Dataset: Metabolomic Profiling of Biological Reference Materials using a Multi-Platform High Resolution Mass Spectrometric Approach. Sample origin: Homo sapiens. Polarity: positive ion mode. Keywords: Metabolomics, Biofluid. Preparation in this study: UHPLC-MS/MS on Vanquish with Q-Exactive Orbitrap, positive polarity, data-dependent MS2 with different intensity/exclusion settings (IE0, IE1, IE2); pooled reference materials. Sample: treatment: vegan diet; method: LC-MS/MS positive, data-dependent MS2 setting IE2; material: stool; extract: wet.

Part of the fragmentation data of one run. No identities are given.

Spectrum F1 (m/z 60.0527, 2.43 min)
54.0058 (1), 60.0527 (100)

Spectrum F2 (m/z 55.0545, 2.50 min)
53.0025 (14), 53.0388 (35), 55.0545 (100)

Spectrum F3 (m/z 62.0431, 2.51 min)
54.5126 (3), 56.7410 (3), 62.0431 (100)

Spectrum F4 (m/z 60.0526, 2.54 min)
54.0058 (1), 60.0527 (100)

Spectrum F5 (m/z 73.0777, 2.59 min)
53.0388 (2), 54.0423 (3), 55.0545 (45), 56.0578 (100), 57.0531 (3), 57.0575 (7), 58.0608 (19), 61.0105 (1)

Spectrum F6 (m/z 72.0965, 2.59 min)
53.0389 (4), 55.0545 (100), 56.0497 (5), 57.0575 (30)

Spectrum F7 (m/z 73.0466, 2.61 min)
53.0389 (1), 54.0422 (3), 55.0545 (38), 56.0578 (100), 57.0532 (3), 57.0575 (7), 58.0608 (19)

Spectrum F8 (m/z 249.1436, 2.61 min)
56.0497 (2), 72.0759 (2), 72.0802 (2), 84.0805 (25), 85.9379 (2), 97.1360 (2), 102.0548 (2), 109.0459 (2), 110.9945 (2), 130.0502 (2), 130.0861 (18), 140.1065 (3), 156.1018 (4), 158.0802 (3), 158.1170 (7), 161.0942 (2), 168.1013 (4), 185.1281 (85), 186.1122 (10), 203.1097 (3), 203.1386 (55), 221.1494 (19), 231.1044 (18), 231.1335 (31), 232.1168 (4), 249.1470 (100)

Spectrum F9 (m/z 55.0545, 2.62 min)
51.0233 (3), 53.0025 (15), 53.0388 (36), 55.0545 (100)

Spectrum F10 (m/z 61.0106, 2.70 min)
60.9579 (1), 61.0108 (30), 61.0286 (14), 61.0398 (100)

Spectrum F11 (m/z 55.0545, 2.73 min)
51.0233 (2), 53.0025 (16), 53.0389 (40), 55.0545 (100)

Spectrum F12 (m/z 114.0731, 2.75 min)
68.0494 (4), 70.0287 (3), 70.0652 (2), 71.0320 (6), 72.0808 (5), 72.9370 (100), 73.0467 (4), 86.0597 (2), 90.9475 (65), 91.0572 (16), 97.0112 (5), 108.9581 (16)

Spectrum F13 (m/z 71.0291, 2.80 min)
50.5160 (7), 51.1383 (4), 53.0025 (8), 53.0389 (5), 54.0342 (6), 55.9347 (7), 56.0498 (6), 58.9980 (20), 59.5213 (100), 60.0217 (6), 61.8710 (4), 65.2809 (4), 68.5264 (72), 69.0270 (6), 71.0291 (56)

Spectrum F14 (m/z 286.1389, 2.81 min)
56.0498 (8), 64.0000 (3), 70.0653 (3), 84.0444 (12), 85.0287 (4), 101.0232 (3), 113.1060 (2), 122.0598 (4), 124.0407 (3), 139.0397 (3), 140.0711 (6), 141.0547 (3), 157.0970 (13), 160.0602 (4), 169.0973 (7), 203.1021 (58), 204.0660 (4), 215.1018 (19), 222.0758 (38), 231.9775 (6), 240.0851 (4), 240.1338 (68), 268.0818 (9), 268.1292 (21), 286.1375 (100)

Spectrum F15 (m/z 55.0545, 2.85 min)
51.0233 (1), 53.0025 (14), 53.0389 (34), 55.0545 (100)

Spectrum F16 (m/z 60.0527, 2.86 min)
52.9062 (1), 54.9798 (1), 60.0527 (100)

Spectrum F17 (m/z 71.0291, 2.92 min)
50.5161 (10), 53.0025 (8), 53.0389 (10), 53.7723 (4), 55.7175 (4), 55.9346 (8), 56.9649 (6), 58.6489 (4), 58.9981 (25), 59.5213 (100), 60.5233 (4), 62.0237 (6), 67.0409 (5), 68.5264 (66), 69.0270 (9), 71.0291 (67)

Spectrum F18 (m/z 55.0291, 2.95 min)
51.0232 (4), 53.0025 (40), 53.0389 (100)

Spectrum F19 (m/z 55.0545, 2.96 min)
52.9632 (1), 53.0025 (18), 53.0389 (37), 55.0545 (100)

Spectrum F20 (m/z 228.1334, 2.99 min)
70.0650 (2), 75.0074 (1), 108.0443 (4), 123.0913 (4), 123.8901 (2), 125.0709 (2), 126.0550 (3), 128.0709 (3), 138.0549 (3), 143.9649 (2), 166.0495 (10), 166.0978 (4), 169.0969 (90), 182.0995 (2), 184.0603 (66), 185.8310 (2), 210.0217 (5), 210.0762 (4), 228.1351 (100)

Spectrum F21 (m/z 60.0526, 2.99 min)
53.0514 (1), 54.4258 (1), 60.0527 (100)

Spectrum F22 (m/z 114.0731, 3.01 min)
55.9346 (1), 68.0495 (23), 70.0288 (2), 70.0651 (1), 71.0321 (3), 72.0807 (4), 72.9371 (100), 73.0468 (5), 84.0444 (1), 86.0600 (2), 90.9476 (65), 91.0572 (17), 97.0111 (2), 108.9582 (16)

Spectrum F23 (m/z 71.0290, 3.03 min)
53.0025 (7), 56.9649 (6), 58.9980 (16), 59.5213 (100), 60.0216 (8), 61.4439 (4), 68.5264 (70), 69.0267 (7), 71.0291 (81)

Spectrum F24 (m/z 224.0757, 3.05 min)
116.9660 (6), 134.0965 (1), 135.0440 (1), 139.0387 (3), 139.9820 (7), 140.0345 (1), 142.9819 (3), 145.0647 (2), 151.0752 (1), 152.0579 (1), 152.0704 (6), 156.9973 (17), 159.0127 (4), 160.0753 (2), 161.0593 (12), 163.0752 (3), 165.0542 (1), 178.0860 (100), 180.1017 (22), 181.0492 (4), 182.0291 (2), 185.0299 (1), 196.0966 (1), 197.0290 (5), 199.0441 (18), 201.0598 (8), 206.0816 (2), 207.0648 (3)

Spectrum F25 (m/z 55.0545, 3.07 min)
51.0233 (2), 53.0025 (17), 53.0389 (36), 55.0545 (100)

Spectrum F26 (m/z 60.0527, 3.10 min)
58.9204 (1), 59.9611 (1), 60.0446 (100), 60.0527 (83), 60.0810 (70)

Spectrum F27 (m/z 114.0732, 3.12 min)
55.9346 (1), 68.0495 (27), 71.0322 (2), 72.0807 (4), 72.9371 (100), 73.0468 (5), 84.0444 (3), 86.0599 (2), 90.9476 (65), 91.0573 (19), 97.0112 (2), 108.9581 (17)

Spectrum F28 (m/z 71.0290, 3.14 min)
50.5158 (10), 51.2747 (5), 53.0025 (17), 53.4218 (6), 53.6986 (6), 54.0342 (7), 54.0701 (7), 55.6533 (7), 55.9346 (8), 56.8443 (6), 58.9980 (17), 59.5213 (95), 60.0218 (9), 63.5083 (6), 64.4819 (6), 68.5264 (100), 69.0269 (11), 71.0291 (84)

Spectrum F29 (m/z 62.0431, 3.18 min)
59.4616 (3), 59.5214 (11), 62.0432 (100)

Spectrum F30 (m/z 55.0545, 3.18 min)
51.0232 (1), 53.0025 (17), 53.0389 (36), 55.0545 (100)
